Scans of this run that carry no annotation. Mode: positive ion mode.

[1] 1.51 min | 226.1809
<pre>
[113.1293, 6]
[122.1009, 18]
[123.1480, 8]
[126.1499, 9]
[136.0399, 37]
[137.0614, 5]
[141.1794, 9]
[150.1720, 54]
[152.1160, 22]
[155.1840, 18]
[164.1844, 8]
[166.1608, 49]
[183.9283, 10]
[192.1275, 43]
[193.1382, 35]
[194.2145, 28]
[208.1248, 82]
[209.2372, 100]
</pre>

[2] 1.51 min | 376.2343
<pre>
[113.1249, 9]
[169.1364, 11]
[189.1427, 5]
[241.2005, 5]
[246.1867, 12]
[267.1819, 5]
[288.1682, 5]
[288.8971, 7]
[290.8537, 4]
[302.1404, 8]
[313.1871, 27]
[316.2358, 20]
[330.3665, 5]
[331.1858, 36]
[332.2958, 7]
[334.1722, 6]
[358.3378, 100]
[359.2957, 25]
</pre>

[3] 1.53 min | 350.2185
<pre>
[100.9183, 3]
[109.1016, 3]
[113.9614, 3]
[115.0942, 9]
[123.0810, 6]
[133.1048, 12]
[134.0508, 4]
[143.0892, 9]
[154.8431, 3]
[171.1208, 100]
[210.0422, 3]
[218.1582, 10]
[227.9968, 4]
[243.1348, 3]
[273.2848, 3]
[307.0049, 3]
[332.1871, 7]
[332.2235, 12]
</pre>

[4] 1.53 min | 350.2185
<pre>
[123.1590, 14]
[144.1180, 7]
[171.0582, 45]
[218.0945, 45]
[220.1253, 5]
[248.0668, 5]
[262.1995, 6]
[268.8288, 6]
[271.9918, 6]
[276.1990, 11]
[277.1822, 5]
[290.1875, 17]
[292.2161, 6]
[304.2338, 9]
[314.2982, 6]
[322.1997, 10]
[332.1609, 100]
[333.1781, 24]
</pre>

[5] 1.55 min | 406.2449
<pre>
[123.0266, 12]
[137.1219, 8]
[169.0902, 10]
[276.2113, 10]
[295.2531, 7]
[332.2862, 11]
[343.0957, 20]
[344.3558, 6]
[346.2735, 20]
[348.3328, 13]
[360.2519, 9]
[361.2122, 11]
[362.2159, 8]
[370.3584, 11]
[371.2159, 15]
[387.7179, 35]
[388.3478, 100]
[389.2588, 35]
</pre>

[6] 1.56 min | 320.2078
<pre>
[97.1305, 20]
[157.1820, 12]
[169.1363, 9]
[183.1685, 11]
[185.2038, 9]
[195.0692, 11]
[227.0563, 18]
[241.1689, 11]
[257.1626, 12]
[260.0661, 31]
[262.1876, 16]
[263.0880, 12]
[274.2406, 13]
[275.1595, 23]
[285.3404, 18]
[292.2930, 10]
[302.1931, 100]
[303.1274, 95]
</pre>

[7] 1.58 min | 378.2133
<pre>
[97.0504, 15]
[99.1015, 10]
[111.0780, 9]
[115.1254, 12]
[123.0387, 24]
[131.0975, 8]
[141.0788, 12]
[183.1743, 16]
[248.1106, 7]
[290.2079, 8]
[315.1862, 19]
[318.1022, 20]
[320.2109, 11]
[342.4076, 12]
[343.3124, 7]
[359.3730, 8]
[360.2426, 100]
[361.3633, 9]
</pre>

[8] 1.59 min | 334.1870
<pre>
[97.0891, 25]
[101.1033, 12]
[109.0928, 11]
[113.1045, 18]
[115.0693, 18]
[123.1224, 15]
[149.0944, 16]
[169.0705, 18]
[171.1356, 18]
[204.0872, 11]
[274.2467, 15]
[289.2959, 10]
[290.2993, 15]
[298.1044, 16]
[299.2481, 11]
[315.3198, 11]
[316.2666, 100]
[317.1856, 34]
</pre>

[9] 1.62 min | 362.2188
<pre>
[99.1286, 16]
[115.1348, 10]
[123.1589, 20]
[153.0897, 11]
[162.1348, 9]
[232.1925, 28]
[285.2532, 12]
[299.2238, 23]
[302.1070, 14]
[303.1054, 18]
[305.0592, 9]
[316.3045, 14]
[317.0705, 10]
[318.2712, 9]
[326.2759, 19]
[327.1263, 10]
[344.2697, 100]
[345.1386, 68]
</pre>

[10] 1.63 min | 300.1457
<pre>
[114.1502, 6]
[167.0457, 6]
[168.0601, 15]
[169.0491, 10]
[211.1574, 8]
[212.0674, 14]
[220.1231, 6]
[240.2749, 36]
[241.1384, 10]
[254.3109, 17]
[255.2713, 34]
[258.1072, 14]
[264.0288, 13]
[265.3173, 7]
[266.2553, 6]
[272.0761, 9]
[282.1008, 100]
[283.1935, 80]
</pre>

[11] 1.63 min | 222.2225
<pre>
[180.1752, 1]
[204.1033, 1]
[204.1391, 2]
[222.2225, 100]
</pre>

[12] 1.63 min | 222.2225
<pre>
[110.0946, 5]
[122.1518, 4]
[123.1601, 4]
[138.1226, 3]
[149.0349, 4]
[162.1798, 5]
[178.1304, 4]
[180.1663, 53]
[194.1432, 12]
[204.1678, 100]
[205.1608, 9]
</pre>

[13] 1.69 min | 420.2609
<pre>
[96.9843, 8]
[153.0831, 9]
[169.2000, 12]
[232.2150, 10]
[245.2474, 8]
[290.2012, 10]
[309.2423, 11]
[331.3826, 8]
[339.0712, 8]
[357.1044, 23]
[359.3469, 9]
[360.4142, 10]
[362.3662, 10]
[375.2947, 20]
[378.2786, 7]
[401.2896, 15]
[402.3447, 100]
[403.3221, 44]
</pre>

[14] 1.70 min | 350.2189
<pre>
[143.0750, 6]
[149.1513, 6]
[171.0474, 70]
[178.1991, 6]
[179.1595, 6]
[218.1688, 64]
[220.0686, 6]
[232.1318, 6]
[276.1808, 11]
[287.2148, 6]
[290.1017, 24]
[292.2227, 11]
[304.3654, 6]
[305.1938, 7]
[314.2344, 9]
[315.1901, 10]
[332.2258, 100]
[333.2160, 25]
</pre>

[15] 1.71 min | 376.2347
<pre>
[109.1340, 11]
[113.0861, 12]
[115.1210, 9]
[137.1366, 9]
[169.0980, 15]
[186.2144, 14]
[246.2369, 18]
[288.2072, 12]
[295.3030, 10]
[313.1634, 36]
[316.2280, 28]
[317.0160, 11]
[330.3927, 21]
[331.2832, 37]
[340.3815, 10]
[348.2616, 22]
[358.2234, 100]
[359.1609, 21]
</pre>

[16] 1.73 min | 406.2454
<pre>
[99.0593, 7]
[109.0952, 7]
[111.1088, 6]
[113.0442, 6]
[187.0988, 7]
[276.1189, 16]
[318.3114, 6]
[342.2852, 6]
[343.3193, 12]
[346.2074, 20]
[347.2024, 9]
[348.3114, 10]
[361.1648, 10]
[370.3575, 11]
[374.3192, 6]
[387.3873, 26]
[388.3101, 100]
[389.3530, 26]
</pre>

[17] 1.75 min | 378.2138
<pre>
[99.0695, 9]
[101.0729, 9]
[115.0800, 9]
[123.1338, 13]
[125.0441, 13]
[141.1236, 12]
[183.1860, 8]
[274.8618, 8]
[278.1902, 7]
[290.2609, 7]
[315.1615, 15]
[318.1039, 37]
[320.3716, 7]
[333.3631, 10]
[342.3238, 13]
[359.3884, 7]
[360.3470, 100]
[361.1678, 32]
</pre>

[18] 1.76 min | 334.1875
<pre>
[97.0925, 27]
[101.1117, 27]
[109.0967, 9]
[111.0662, 10]
[115.1172, 12]
[123.0840, 15]
[155.1911, 8]
[165.1071, 9]
[169.0848, 10]
[171.1001, 23]
[180.1465, 10]
[187.1033, 9]
[270.9620, 9]
[274.2540, 23]
[289.2701, 11]
[298.2652, 8]
[316.2319, 100]
[317.2950, 31]
</pre>

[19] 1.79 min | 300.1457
<pre>
[127.1421, 8]
[137.1586, 8]
[181.1357, 7]
[186.1526, 7]
[212.1478, 36]
[223.0717, 10]
[225.9913, 11]
[227.2453, 8]
[237.1579, 13]
[240.1910, 36]
[241.1714, 11]
[254.0110, 23]
[255.2049, 62]
[258.2070, 8]
[264.1729, 9]
[268.0605, 8]
[282.1932, 100]
[283.1921, 80]
</pre>

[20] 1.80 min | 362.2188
<pre>
[97.0352, 14]
[99.1131, 11]
[109.0805, 11]
[111.1070, 10]
[139.1006, 10]
[232.1562, 11]
[274.2145, 20]
[285.0696, 8]
[299.0253, 26]
[302.2363, 17]
[304.1862, 18]
[316.2739, 11]
[317.2021, 28]
[326.2796, 21]
[327.1758, 11]
[343.4113, 30]
[344.2837, 100]
[345.1292, 65]
</pre>

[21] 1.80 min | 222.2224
<pre>
[170.9268, 1]
[180.1765, 1]
[204.1040, 1]
[204.1381, 2]
[222.2226, 100]
</pre>

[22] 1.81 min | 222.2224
<pre>
[96.1305, 4]
[122.0916, 4]
[123.0807, 6]
[147.1763, 5]
[162.1909, 12]
[163.0561, 9]
[164.2062, 28]
[164.8481, 5]
[176.1823, 18]
[177.0341, 6]
[178.2027, 15]
[204.1195, 100]
[205.1792, 19]
[207.1539, 3]
</pre>

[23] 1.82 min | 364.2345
<pre>
[99.1092, 6]
[109.1213, 9]
[123.0827, 17]
[169.1341, 12]
[178.2303, 9]
[201.0444, 6]
[205.1832, 7]
[248.1380, 6]
[251.2960, 16]
[276.2760, 9]
[304.3568, 15]
[318.2076, 6]
[319.2498, 6]
[320.2949, 6]
[328.2441, 9]
[345.3334, 23]
[346.2499, 100]
[347.1862, 28]
</pre>

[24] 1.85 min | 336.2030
<pre>
[123.1017, 6]
[137.1024, 6]
[138.1263, 6]
[164.1410, 8]
[176.1445, 4]
[222.1692, 10]
[249.1430, 5]
[273.2280, 5]
[276.2008, 14]
[278.2443, 10]
[279.1544, 5]
[290.2082, 5]
[291.1395, 6]
[294.2584, 9]
[300.2636, 19]
[301.1469, 6]
[318.1860, 100]
[319.1798, 19]
</pre>

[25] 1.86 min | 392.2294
<pre>
[99.0409, 9]
[113.0703, 10]
[139.0925, 8]
[149.0104, 20]
[276.2065, 10]
[280.1682, 8]
[295.1523, 8]
[329.2375, 13]
[332.2913, 15]
[333.2686, 12]
[334.3352, 8]
[346.3864, 13]
[347.1617, 11]
[348.2919, 11]
[356.2530, 14]
[357.2383, 12]
[374.2840, 100]
[375.3102, 22]
</pre>

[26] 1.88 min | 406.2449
<pre>
[97.1317, 6]
[123.0791, 7]
[169.0273, 7]
[276.1106, 18]
[309.1993, 8]
[318.1539, 9]
[319.2796, 8]
[332.2933, 15]
[343.2323, 16]
[346.1360, 17]
[348.2103, 9]
[360.4224, 16]
[362.4439, 10]
[364.1325, 7]
[370.2444, 15]
[371.2299, 6]
[388.2994, 100]
[389.2944, 26]
</pre>

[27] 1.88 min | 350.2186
<pre>
[115.0938, 7]
[123.0815, 3]
[133.1049, 12]
[135.0835, 6]
[138.0461, 4]
[143.0886, 10]
[154.1558, 3]
[162.1789, 3]
[171.1207, 100]
[218.1577, 9]
[236.1852, 3]
[268.8951, 3]
[272.9345, 4]
[272.9594, 3]
[290.1780, 6]
[332.1889, 4]
[332.2219, 7]
[332.2595, 6]
</pre>

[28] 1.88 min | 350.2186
<pre>
[139.0666, 6]
[143.1427, 5]
[171.1000, 65]
[192.1620, 5]
[218.1368, 57]
[234.1707, 6]
[262.2069, 10]
[275.3020, 6]
[276.2201, 10]
[290.2150, 16]
[291.9894, 6]
[293.1144, 7]
[304.2331, 8]
[305.2924, 7]
[308.3020, 4]
[314.2983, 6]
[332.1527, 100]
[333.1974, 21]
</pre>

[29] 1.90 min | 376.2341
<pre>
[99.0489, 7]
[113.1013, 9]
[123.0813, 7]
[169.0644, 15]
[183.1127, 11]
[246.1577, 12]
[288.2246, 13]
[295.2263, 10]
[313.1078, 28]
[316.2004, 17]
[318.2622, 12]
[319.0121, 6]
[330.3819, 13]
[331.3867, 18]
[340.3645, 11]
[348.3119, 9]
[358.2048, 100]
[359.1844, 30]
</pre>

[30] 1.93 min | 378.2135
<pre>
[111.0320, 6]
[113.1316, 6]
[131.1533, 6]
[157.1260, 6]
[265.2065, 6]
[290.3182, 8]
[297.1093, 11]
[308.2561, 6]
[315.1108, 6]
[316.3404, 8]
[318.2255, 23]
[321.2842, 7]
[333.3031, 5]
[334.2102, 9]
[336.2356, 7]
[342.2124, 19]
[360.2735, 100]
[361.2768, 24]
</pre>

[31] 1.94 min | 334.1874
<pre>
[99.1290, 18]
[101.0700, 29]
[109.0252, 12]
[113.0858, 34]
[115.0386, 30]
[149.0303, 20]
[168.9466, 17]
[171.1665, 29]
[204.1476, 15]
[220.1134, 12]
[271.0007, 15]
[274.2306, 23]
[275.2030, 14]
[276.1702, 18]
[289.1179, 20]
[299.2387, 11]
[316.1643, 100]
[317.1632, 38]
</pre>

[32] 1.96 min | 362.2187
<pre>
[97.0829, 9]
[99.0975, 7]
[113.0205, 10]
[123.0542, 13]
[232.1234, 10]
[253.2458, 6]
[263.2292, 6]
[288.0316, 9]
[299.1871, 13]
[302.1755, 16]
[303.0982, 12]
[315.1848, 6]
[317.2261, 14]
[326.2853, 7]
[327.2073, 8]
[343.3380, 11]
[344.2517, 100]
[345.1812, 52]
</pre>

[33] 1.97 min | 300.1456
<pre>
[123.1168, 9]
[171.1846, 6]
[180.1761, 10]
[184.1355, 7]
[210.1394, 7]
[212.1736, 11]
[223.0553, 9]
[225.1789, 8]
[226.2151, 8]
[237.0508, 21]
[240.0645, 17]
[241.1087, 7]
[255.2037, 31]
[264.0952, 9]
[265.2151, 11]
[268.3202, 22]
[282.1052, 100]
[283.1599, 75]
</pre>

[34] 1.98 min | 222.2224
<pre>
[170.9250, 1]
[180.1022, 1]
[180.1752, 1]
[204.1379, 2]
[222.2225, 100]
</pre>

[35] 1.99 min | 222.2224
<pre>
[100.9096, 3]
[110.0114, 9]
[125.1106, 7]
[135.1680, 5]
[137.1548, 5]
[151.1579, 4]
[160.9882, 6]
[162.0836, 11]
[164.1043, 8]
[165.0552, 7]
[166.0390, 4]
[176.1549, 19]
[178.0346, 8]
[179.2274, 13]
[192.2382, 3]
[194.2081, 4]
[204.1450, 100]
[205.0492, 27]
</pre>

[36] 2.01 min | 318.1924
<pre>
[99.0888, 20]
[101.1371, 8]
[113.1022, 14]
[125.1211, 9]
[169.1064, 13]
[183.1917, 12]
[195.1251, 8]
[255.1292, 9]
[258.3127, 12]
[259.1155, 9]
[260.2838, 11]
[272.0070, 15]
[273.0793, 16]
[276.0396, 9]
[283.1358, 29]
[299.1178, 10]
[300.1472, 100]
[301.0866, 70]
</pre>

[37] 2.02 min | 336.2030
<pre>
[101.1024, 10]
[121.1524, 5]
[123.0575, 18]
[124.0773, 6]
[137.1099, 13]
[155.0404, 5]
[196.9758, 6]
[222.2152, 9]
[274.2865, 7]
[276.1281, 9]
[276.9926, 5]
[278.1542, 7]
[290.2714, 21]
[294.2780, 7]
[300.3433, 17]
[318.1625, 100]
[318.7632, 7]
[319.3707, 26]
</pre>

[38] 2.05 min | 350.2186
<pre>
[111.1424, 8]
[123.0515, 7]
[171.0576, 80]
[178.1868, 5]
[187.1958, 5]
[196.2444, 7]
[218.1665, 55]
[236.1245, 6]
[262.1933, 6]
[273.2128, 5]
[276.1930, 9]
[287.1147, 8]
[290.2673, 13]
[304.2348, 5]
[314.2858, 13]
[322.3064, 8]
[332.1628, 100]
[333.1237, 19]
</pre>

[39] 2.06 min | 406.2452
<pre>
[99.1329, 7]
[123.1308, 6]
[153.1092, 9]
[276.1773, 13]
[318.2810, 9]
[325.1566, 8]
[343.2283, 12]
[345.1670, 8]
[346.2527, 21]
[348.4055, 10]
[360.1988, 7]
[361.1104, 16]
[370.2125, 15]
[371.2216, 11]
[378.2353, 6]
[387.1997, 12]
[388.2627, 100]
[389.2929, 28]
</pre>

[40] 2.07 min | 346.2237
<pre>
[124.1645, 8]
[139.0556, 8]
[141.0130, 9]
[169.0124, 11]
[181.1608, 9]
[183.1608, 11]
[249.1766, 11]
[265.2506, 11]
[269.1225, 10]
[272.1643, 22]
[283.0688, 27]
[300.3177, 11]
[301.2784, 41]
[304.0806, 11]
[310.3020, 13]
[311.1967, 19]
[328.2732, 100]
[329.1770, 75]
</pre>

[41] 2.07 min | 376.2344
<pre>
[123.0035, 15]
[139.0768, 8]
[143.0871, 9]
[155.1711, 8]
[169.1207, 12]
[222.2016, 11]
[244.1513, 9]
[246.2211, 7]
[271.2962, 7]
[298.3415, 11]
[313.0712, 34]
[314.1825, 12]
[316.2710, 13]
[318.2743, 9]
[331.0062, 35]
[341.3113, 8]
[358.2388, 100]
[359.2936, 32]
</pre>

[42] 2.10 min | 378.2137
<pre>
[101.1175, 8]
[115.1336, 13]
[123.1640, 12]
[141.1345, 9]
[142.0955, 10]
[157.0414, 7]
[183.0500, 8]
[275.1717, 6]
[314.3009, 13]
[315.1866, 12]
[316.3326, 7]
[318.1488, 20]
[319.2678, 6]
[321.0501, 7]
[336.3895, 7]
[342.2928, 9]
[360.2336, 100]
[361.2245, 11]
</pre>

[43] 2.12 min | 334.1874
<pre>
[101.0287, 21]
[109.1392, 18]
[111.1513, 11]
[113.1374, 23]
[115.1509, 15]
[123.1120, 17]
[125.0643, 7]
[139.0614, 11]
[167.0228, 9]
[171.2229, 24]
[217.1504, 9]
[271.2292, 8]
[273.3228, 15]
[274.2566, 13]
[276.2723, 8]
[288.2712, 9]
[316.2380, 100]
[317.1426, 26]
</pre>

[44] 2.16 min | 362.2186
<pre>
[95.0597, 9]
[99.0755, 11]
[109.1093, 9]
[123.0819, 18]
[169.0444, 9]
[232.1617, 16]
[274.1980, 11]
[290.2923, 9]
[299.1977, 30]
[300.3440, 23]
[302.1928, 15]
[316.3240, 12]
[317.2704, 21]
[318.2806, 10]
[327.1691, 26]
[343.1572, 23]
[344.2582, 100]
[345.1646, 50]
</pre>

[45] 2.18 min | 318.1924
<pre>
[95.1318, 10]
[99.1388, 11]
[114.9679, 9]
[123.1560, 10]
[156.9993, 10]
[169.0451, 15]
[171.1993, 9]
[221.2576, 14]
[237.2835, 18]
[241.2155, 11]
[257.2550, 9]
[258.1821, 19]
[260.1436, 10]
[273.2292, 10]
[274.3390, 12]
[283.0261, 22]
[300.1164, 100]
[301.2084, 93]
</pre>

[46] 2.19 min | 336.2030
<pre>
[99.0457, 7]
[115.1344, 9]
[122.1572, 5]
[123.0908, 11]
[131.1328, 6]
[164.0937, 4]
[231.9869, 4]
[276.2563, 18]
[278.2124, 8]
[285.2304, 6]
[291.0503, 4]
[292.3059, 4]
[294.1726, 4]
[295.1151, 4]
[300.1990, 11]
[301.2585, 5]
[318.2181, 100]
[319.1654, 30]
</pre>

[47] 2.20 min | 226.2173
<pre>
[86.1133, 59]
[122.1136, 27]
[136.1300, 48]
[138.1168, 27]
[141.1748, 14]
[150.0986, 65]
[152.0822, 38]
[154.1702, 14]
[155.1925, 27]
[166.1153, 71]
[168.1679, 12]
[180.1803, 20]
[184.1305, 13]
[192.1721, 41]
[193.1550, 55]
[194.0883, 38]
[208.1200, 96]
[209.1268, 100]
</pre>

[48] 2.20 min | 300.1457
<pre>
[114.0392, 14]
[124.1356, 7]
[128.1383, 6]
[168.1467, 15]
[212.1751, 18]
[240.1416, 15]
[241.1147, 12]
[242.0855, 12]
[253.1011, 10]
[254.1620, 18]
[255.2062, 40]
[258.2706, 8]
[264.1691, 22]
[265.2263, 13]
[268.1174, 8]
[272.2194, 12]
[282.1411, 100]
[283.1225, 94]
</pre>

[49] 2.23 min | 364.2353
<pre>
[123.1427, 7]
[169.0766, 5]
[243.1819, 3]
[251.1620, 3]
[290.1210, 3]
[301.0395, 5]
[302.2467, 9]
[303.2622, 4]
[304.2383, 6]
[318.3670, 4]
[345.3002, 8]
[346.2734, 42]
[347.2714, 24]
[355.6526, 100]
</pre>

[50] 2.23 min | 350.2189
<pre>
[133.1048, 11]
[143.0893, 9]
[171.1208, 100]
[173.1287, 5]
[218.1587, 5]
[230.9901, 8]
[265.2517, 3]
[289.1838, 8]
[289.2178, 5]
[332.1848, 7]
[332.2253, 12]
[332.2617, 6]
</pre>

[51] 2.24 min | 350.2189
<pre>
[123.1271, 6]
[171.0856, 63]
[216.1949, 7]
[218.1302, 68]
[231.0442, 7]
[276.2007, 7]
[287.0337, 10]
[288.2091, 10]
[289.2256, 23]
[290.2037, 16]
[292.1635, 13]
[304.2035, 11]
[314.2065, 7]
[315.0856, 8]
[322.3538, 8]
[332.2127, 100]
[333.2212, 12]
[341.2750, 10]
</pre>

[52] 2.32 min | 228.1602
<pre>
[97.0927, 6]
[114.1188, 18]
[154.1507, 10]
[166.9637, 7]
[168.1419, 14]
[169.1805, 12]
[170.1453, 36]
[171.2130, 6]
[172.1583, 7]
[182.0039, 49]
[185.1796, 8]
[186.2378, 27]
[191.9646, 11]
[193.1895, 22]
[196.2404, 15]
[200.0748, 13]
[210.1391, 100]
[211.1408, 45]
</pre>

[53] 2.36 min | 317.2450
<pre>
[256.1919, 100]
[256.2278, 57]
[317.2444, 15]
</pre>

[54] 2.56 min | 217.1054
<pre>
[95.1310, 4]
[111.0794, 6]
[112.0545, 5]
[121.1006, 4]
[128.0922, 3]
[129.0349, 6]
[136.1106, 5]
[147.1647, 10]
[154.1230, 7]
[155.1244, 40]
[156.1407, 23]
[157.0012, 8]
[161.1794, 7]
[173.0912, 14]
[175.1718, 8]
[176.0777, 8]
[189.2078, 6]
[199.0460, 100]
</pre>

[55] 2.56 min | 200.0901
<pre>
[137.0995, 4]
[138.1177, 100]
[139.0811, 30]
[154.0906, 9]
[158.0147, 3]
[163.1855, 6]
[171.2175, 40]
[172.1701, 5]
[182.2335, 9]
</pre>

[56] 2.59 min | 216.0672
<pre>
[85.0051, 36]
[110.9966, 16]
[128.0532, 100]
[143.9959, 4]
[154.0354, 16]
[156.1330, 3]
[179.9531, 3]
[198.0390, 20]
[199.2231, 4]
</pre>

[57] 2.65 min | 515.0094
<pre>
[104.9928, 29]
[186.9964, 100]
[268.9999, 56]
</pre>

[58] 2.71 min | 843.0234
<pre>
[514.9166, 35]
[596.8923, 9]
[677.4896, 8]
[678.8926, 100]
[760.2350, 14]
[761.0270, 30]
</pre>

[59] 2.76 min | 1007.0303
<pre>
[514.9379, 4]
[678.9218, 15]
[760.8822, 9]
[842.0067, 56]
[843.0024, 100]
[924.3110, 12]
[924.9930, 23]
</pre>

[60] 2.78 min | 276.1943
<pre>
[105.0894, 7]
[124.8977, 10]
[140.0514, 6]
[162.8728, 18]
[167.1781, 5]
[170.9153, 14]
[199.1848, 6]
[200.0510, 7]
[206.1343, 13]
[218.1706, 67]
[219.2297, 35]
[231.1141, 13]
[233.2587, 4]
[241.2179, 23]
[242.1218, 6]
[245.1123, 18]
[258.2492, 100]
[259.2402, 4]
</pre>

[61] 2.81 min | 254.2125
<pre>
[123.0287, 5]
[161.1054, 5]
[166.1416, 14]
[170.1261, 17]
[171.8844, 5]
[184.1703, 35]
[192.1981, 13]
[193.1673, 21]
[194.1935, 18]
[195.1688, 4]
[197.1744, 27]
[208.2390, 16]
[210.0920, 15]
[218.2776, 6]
[222.1690, 96]
[226.1959, 10]
[236.2443, 100]
[237.2637, 7]
</pre>

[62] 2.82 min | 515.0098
<pre>
[104.9927, 29]
[186.9962, 100]
[268.9996, 56]
</pre>

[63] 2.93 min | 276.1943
<pre>
[137.0898, 8]
[144.1665, 8]
[171.1745, 33]
[178.1706, 8]
[192.1659, 14]
[193.2445, 7]
[195.1865, 9]
[202.1032, 9]
[217.1162, 7]
[218.1032, 89]
[231.2467, 9]
[232.1375, 20]
[234.2811, 8]
[241.2767, 22]
[245.0787, 7]
[248.2409, 12]
[258.2003, 100]
[259.3022, 75]
</pre>

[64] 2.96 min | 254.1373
<pre>
[137.1687, 8]
[140.0757, 7]
[148.0547, 5]
[153.0612, 6]
[161.1707, 4]
[164.1344, 4]
[169.0137, 8]
[171.1645, 3]
[172.1019, 4]
[175.0604, 23]
[180.0874, 12]
[196.1768, 6]
[200.1023, 6]
[208.0497, 9]
[217.9192, 4]
[222.2598, 7]
[236.1616, 100]
[237.0445, 24]
</pre>

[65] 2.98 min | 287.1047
<pre>
[124.9999, 1]
[128.0144, 1]
[128.9539, 4]
[132.0482, 2]
[155.0686, 1]
[156.0637, 11]
[160.9771, 1]
[182.0794, 17]
[184.1700, 1]
[222.9699, 1]
[224.9665, 1]
[226.1808, 1]
[254.2126, 1]
[255.2158, 8]
[256.2293, 4]
[269.2307, 2]
[270.2432, 1]
[287.1046, 100]
</pre>

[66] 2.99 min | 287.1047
<pre>
[128.9489, 10]
[156.1234, 17]
[181.0957, 11]
[182.0499, 67]
[184.1674, 41]
[223.0265, 8]
[225.0931, 10]
[227.2680, 12]
[229.1511, 17]
[241.2001, 15]
[242.0801, 9]
[245.2761, 9]
[254.2992, 10]
[255.2551, 90]
[256.2370, 77]
[259.2769, 7]
[269.1806, 100]
[270.2410, 32]
</pre>

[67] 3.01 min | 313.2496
<pre>
[138.0650, 3]
[250.1651, 7]
[252.1631, 100]
[268.1874, 50]
[295.1968, 13]
</pre>

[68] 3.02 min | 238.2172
<pre>
[124.0310, 5]
[124.9544, 7]
[133.0809, 16]
[135.1187, 5]
[141.0978, 6]
[150.1138, 13]
[152.1410, 7]
[165.0465, 9]
[176.2027, 5]
[179.1589, 9]
[180.1898, 9]
[192.1265, 11]
[196.1840, 18]
[202.1302, 9]
[206.1133, 9]
[210.2459, 16]
[220.1243, 100]
[221.1023, 43]
</pre>

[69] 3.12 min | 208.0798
<pre>
[166.1598, 2]
[208.0801, 100]
</pre>

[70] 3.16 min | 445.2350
<pre>
[237.0223, 13]
[255.1893, 14]
[313.2005, 35]
[333.1391, 17]
[357.0619, 21]
[371.2833, 16]
[382.2804, 16]
[383.4458, 18]
[384.3010, 43]
[385.2672, 24]
[387.3981, 12]
[399.0678, 14]
[401.2236, 15]
[403.3844, 11]
[409.3816, 19]
[427.3082, 100]
[428.4048, 41]
[429.1110, 25]
</pre>

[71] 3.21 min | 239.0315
<pre>
[181.0861, 12]
[212.9368, 10]
[239.0318, 100]
</pre>

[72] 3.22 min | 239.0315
<pre>
[72.0810, 100]
[88.0510, 95]
[203.1499, 4]
[220.2623, 5]
[221.1583, 24]
[222.1299, 3]
</pre>

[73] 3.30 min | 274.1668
<pre>
[119.1086, 3]
[174.0313, 3]
[192.1219, 4]
[196.0898, 4]
[214.1954, 4]
[216.1688, 4]
[217.2726, 3]
[239.1111, 25]
[246.1391, 5]
[256.2618, 26]
[257.1177, 100]
</pre>

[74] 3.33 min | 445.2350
<pre>
[173.1450, 47]
[237.1334, 17]
[255.1293, 56]
[295.1962, 41]
[296.1405, 28]
[333.1032, 26]
[345.1633, 23]
[357.3969, 16]
[382.1727, 21]
[384.4154, 60]
[385.4625, 29]
[387.2852, 17]
[399.3551, 28]
[401.0564, 36]
[426.6515, 39]
[427.3885, 100]
[429.1278, 40]
[435.7780, 17]
</pre>

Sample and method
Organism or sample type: Homo sapiens
Mass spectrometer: LTQ Orbitrap Velos
Time: 24 h
Strain: HEK293T-ACE2
Treatment: SARS-CoV-2 infection (USA-WA1/2020)
Material: cells
Data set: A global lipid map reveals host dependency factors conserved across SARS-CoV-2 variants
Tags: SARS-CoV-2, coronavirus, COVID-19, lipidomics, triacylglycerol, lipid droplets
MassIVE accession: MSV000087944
